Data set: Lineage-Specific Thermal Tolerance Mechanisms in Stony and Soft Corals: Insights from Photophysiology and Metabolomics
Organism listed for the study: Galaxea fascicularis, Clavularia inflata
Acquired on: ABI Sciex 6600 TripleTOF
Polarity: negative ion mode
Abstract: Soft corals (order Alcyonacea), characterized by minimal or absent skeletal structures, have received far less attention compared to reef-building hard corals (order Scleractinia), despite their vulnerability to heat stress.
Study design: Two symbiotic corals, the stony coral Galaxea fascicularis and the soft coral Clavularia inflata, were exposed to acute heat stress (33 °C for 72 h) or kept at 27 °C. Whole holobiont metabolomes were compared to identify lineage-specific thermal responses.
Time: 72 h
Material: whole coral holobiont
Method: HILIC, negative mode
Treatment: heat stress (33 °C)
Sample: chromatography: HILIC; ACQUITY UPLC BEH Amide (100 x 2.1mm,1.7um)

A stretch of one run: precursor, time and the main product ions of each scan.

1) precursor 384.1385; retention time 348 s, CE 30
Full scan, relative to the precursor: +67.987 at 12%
149.0740 999
144.0805 639
243.1001 574
141.0694 389

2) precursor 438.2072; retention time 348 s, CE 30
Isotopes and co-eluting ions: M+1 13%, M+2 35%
438.2065 999
153.0787 242
284.1362 124
127.0506 110
128.0308 83
284.1196 41

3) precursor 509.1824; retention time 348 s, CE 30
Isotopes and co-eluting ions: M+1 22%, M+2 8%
243.1001 999
149.0711 503
265.0754 270
247.0675 139
167.0806 86
128.0379 25

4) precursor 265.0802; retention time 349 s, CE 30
96.9581 999
147.0590 354
148.0191 133
133.0417 84
163.0549 70
182.9289 49
165.0611 47

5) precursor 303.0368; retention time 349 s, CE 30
285.0393 999

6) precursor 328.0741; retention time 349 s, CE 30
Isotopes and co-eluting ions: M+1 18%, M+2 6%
149.0724 999
166.0723 226

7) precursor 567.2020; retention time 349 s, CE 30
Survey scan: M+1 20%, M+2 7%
243.0988 999
225.0944 149
149.0715 121

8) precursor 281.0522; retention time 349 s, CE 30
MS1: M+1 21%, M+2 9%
198.9459 999

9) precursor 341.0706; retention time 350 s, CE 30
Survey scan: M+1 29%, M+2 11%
317.0626 999
152.9855 231
149.0743 228

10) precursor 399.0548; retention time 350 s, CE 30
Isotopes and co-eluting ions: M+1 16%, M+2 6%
317.0540 999
175.0082 341
220.9459 250
158.9721 85
59.0158 69
241.0744 35
204.9764 32
158.9796 28

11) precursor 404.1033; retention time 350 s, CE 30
61.9888 999
243.0982 727
149.0663 380
200.0549 293
149.0777 63

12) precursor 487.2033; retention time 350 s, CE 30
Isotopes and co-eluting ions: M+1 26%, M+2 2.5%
243.0963 999
149.0710 408
225.0872 96
199.1141 90
167.0810 69
145.0590 51
184.0798 29
73.0283 27
